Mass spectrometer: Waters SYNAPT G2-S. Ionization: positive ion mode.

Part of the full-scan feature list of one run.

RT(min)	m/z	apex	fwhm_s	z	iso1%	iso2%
0.40	525.2870	4.1e3	8	-	-	-
0.40	97.9688	3.8e3	8	-	-	-
0.40	453.2076	3.7e3	8	-	-	-
0.40	395.2054	3.6e3	9	-	-	-
0.40	679.4072	3.6e3	10	-	-	-
0.40	533.3663	3.3e3	6	-	-	-
0.40	399.2705	3.3e3	8	-	-	-
0.40	300.9914	3.2e3	6	-	-	-
0.40	511.2710	3.1e3	9	-	-	-
0.40	577.3906	3.0e3	6	-	-	-
0.40	639.9441	2.9e3	8	2	70	-
0.40	489.3386	2.8e3	10	-	-	-
0.40	497.2349	2.8e3	5	-	-	-
0.40	413.3766	2.8e3	9	-	-	-
0.40	593.3632	2.8e3	7	-	-	-
0.40	599.3227	2.7e3	9	-	-	-
0.40	643.4592	2.7e3	8	-	-	-
0.40	95.0857	2.5e3	10	-	-	-
0.40	261.1300	2.5e3	10	-	-	-
0.40	643.3481	2.4e3	9	-	-	-
0.40	889.6199	2.4e3	5	-	-	-
0.40	417.0391	2.4e3	5	-	-	-
0.40	245.0781	2.3e3	4	-	-	-
0.40	683.9702	2.3e3	6	-	-	-
0.40	332.1920	2.2e3	5	-	-	-
0.40	247.2417	2.2e3	11	-	-	-
0.40	543.3833	2.2e3	9	-	-	-
0.40	541.2610	2.1e3	6	-	-	-
0.40	731.4018	2.1e3	5	-	-	-
0.40	352.1935	2.1e3	6	-	-	-
0.40	625.9241	2.1e3	6	-	-	-
0.40	709.4193	2.1e3	8	-	-	-
0.40	556.4531	2.0e3	9	-	-	-
0.40	603.9129	2.0e3	7	-	-	-
0.40	149.1325	2.0e3	10	-	-	-
0.40	499.3570	1.9e3	8	-	-	-
0.40	226.2163	1.8e3	9	-	-	-
0.40	325.2728	1.7e3	11	-	-	-
0.40	637.3034	1.6e3	9	-	-	-
0.41	625.4633	2.2e4	9	1	41	12
0.41	669.4893	2.0e4	7	1	49	-
0.41	713.5155	1.5e4	7	1	52	-
0.41	701.4073	1.3e4	13	1	43	18
0.41	581.4372	1.3e4	9	1	39	-
0.41	757.5416	1.0e4	6	1	69	-
0.41	685.4340	1.0e4	12	1	59	-
0.41	271.2627	7.4e3	6	-	-	-
0.41	299.2938	7.1e3	5	1	30	-
0.41	801.5678	6.7e3	6	1	72	-
0.41	481.2608	5.1e3	6	-	-	-
0.41	537.4106	4.8e3	7	-	-	-
0.41	311.2932	4.2e3	10	-	-	-
0.41	817.5421	4.0e3	10	-	-	-
0.41	366.3720	3.9e3	9	-	-	-
0.41	845.5938	3.9e3	7	1	86	-
0.41	569.3134	3.7e3	6	-	-	-
0.41	282.2785	3.6e3	8	-	-	-
0.41	198.1849	2.9e3	9	-	-	-
0.41	709.4698	2.9e3	10	-	-	-
0.41	265.2522	2.8e3	13	-	-	-
0.41	371.7166	2.5e3	5	-	-	-
0.41	551.3264	2.5e3	8	-	-	-
0.41	617.9306	2.4e3	5	-	-	-
0.41	687.3752	2.4e3	5	-	-	-
0.41	595.9176	2.4e3	5	-	-	-
0.41	573.9046	2.2e3	5	2	107	-
0.41	661.9574	2.2e3	5	2	122	-
0.41	135.1167	2.1e3	5	-	-	-
0.41	369.3506	2.1e3	8	-	-	-
0.41	109.1011	1.9e3	5	-	-	-
0.41	647.9386	1.8e3	4	-	-	-
0.41	736.5896	1.5e3	5	-	-	-
0.43	663.4521	3.1e4	12	1	50	23
0.43	397.3819	2.2e4	10	1	32	-
0.43	395.3661	8.3e3	12	1	33	-
0.43	607.3894	6.6e3	12	-	-	-
0.43	495.2645	2.3e3	7	-	-	-
0.43	378.1407	1.8e3	7	-	-	-
0.43	351.1290	1.6e3	9	-	-	-
0.43	647.4576	1.6e3	17	-	-	-
0.45	371.1624	1.4e3	9	-	-	-
0.47	392.1557	5.1e3	12	-	-	-
0.47	406.1714	4.7e3	13	1	24	-
0.47	111.0789	1.5e3	9	-	-	-
0.47	357.1469	1.2e3	7	-	-	-
0.48	420.1870	2.6e3	16	-	-	-
0.48	365.1449	1.7e3	13	-	-	-
0.48	615.4978	1.3e3	15	-	-	-
0.48	379.1616	9.8e2	8	-	-	-
0.48	447.1987	8.1e2	5	-	-	-
0.52	575.5010	7.9e2	9	-	-	-
0.52	648.4600	7.5e2	9	-	-	-
0.54	637.4787	1.3e3	12	-	-	-
0.54	659.4965	5.8e2	16	-	-	-
0.54	250.8997	5.8e2	22	-	-	-
0.55	407.1307	6.0e2	6	-	-	-
0.55	337.1063	4.6e2	9	-	-	-
0.57	563.2248	5.1e2	19	-	-	-
0.57	631.4691	4.6e2	6	-	-	-
0.57	141.9355	4.2e2	22	-	-	-
0.59	282.9045	6.8e2	5	-	-	-
0.59	442.3020	5.9e2	5	-	-	-
0.59	643.5247	5.1e2	13	-	-	-
0.59	476.1668	4.1e2	10	-	-	-
0.59	81.9374	3.0e2	8	-	-	-
0.60	231.1367	5.7e2	9	-	-	-
0.60	430.2425	5.5e2	13	-	-	-
0.60	668.6156	4.9e2	15	-	-	-
0.60	178.1350	4.8e2	9	-	-	-
0.60	365.2054	4.7e2	10	-	-	-
0.60	196.1193	3.7e2	6	-	-	-
0.60	691.4858	3.3e2	7	-	-	-
0.62	506.1848	7.1e2	16	-	-	-
0.62	173.9300	4.3e2	21	-	-	-
0.62	817.6642	4.0e2	6	-	-	-
0.62	122.9870	4.0e2	13	-	-	-
0.62	113.0707	3.8e2	7	-	-	-
0.62	224.9110	3.6e2	20	-	-	-
0.64	183.1598	5.4e2	13	-	-	-
0.64	341.1963	4.8e2	9	-	-	-
0.64	654.4572	4.0e2	8	-	-	-
0.64	83.0852	3.8e2	10	-	-	-
0.64	453.2068	3.4e2	5	-	-	-
0.67	391.2822	6.1e2	13	-	-	-
0.67	385.1795	5.8e2	11	-	-	-
0.67	109.9694	5.7e2	9	-	-	-
0.67	114.9658	5.1e2	7	-	-	-
0.67	479.2736	4.6e2	10	-	-	-
0.67	186.9220	4.2e2	19	-	-	-
0.67	259.9626	3.7e2	20	-	-	-
0.69	684.6492	4.1e2	11	-	-	-
0.69	538.4901	3.4e2	8	-	-	-
0.71	635.4967	5.3e2	20	-	-	-
0.71	164.1282	4.5e2	11	-	-	-
0.71	252.9072	4.4e2	12	-	-	-
0.71	138.9508	4.4e2	11	-	-	-
0.71	236.1714	4.3e2	8	-	-	-
0.71	460.1943	4.1e2	13	-	-	-
0.71	277.2148	3.3e2	10	-	-	-
0.72	337.1038	4.0e2	8	-	-	-
0.72	526.3936	4.0e2	15	-	-	-
0.72	549.4846	3.6e2	13	-	-	-
0.76	302.0777	4.2e2	14	-	-	-
0.76	429.0894	4.2e2	12	-	-	-
0.76	293.2084	4.1e2	5	-	-	-
0.76	125.0916	3.8e2	8	-	-	-
0.78	789.6331	4.4e2	18	-	-	-
0.78	81.9378	3.5e2	8	-	-	-
0.78	207.1217	3.5e2	9	-	-	-
0.79	451.1725	5.4e2	16	-	-	-
0.79	80.9453	4.4e2	13	-	-	-
0.83	202.1080	7.1e2	10	-	-	-
0.83	164.0812	6.3e2	10	-	-	-
0.83	180.1111	4.9e2	20	-	-	-
0.83	164.0996	3.4e2	9	-	-	-
0.85	279.1579	5.2e2	10	-	-	-
0.86	719.5204	5.3e2	9	-	-	-
0.86	106.9917	4.3e2	8	-	-	-
0.88	132.0554	3.5e2	4	-	-	-
0.90	180.1491	3.2e2	8	-	-	-
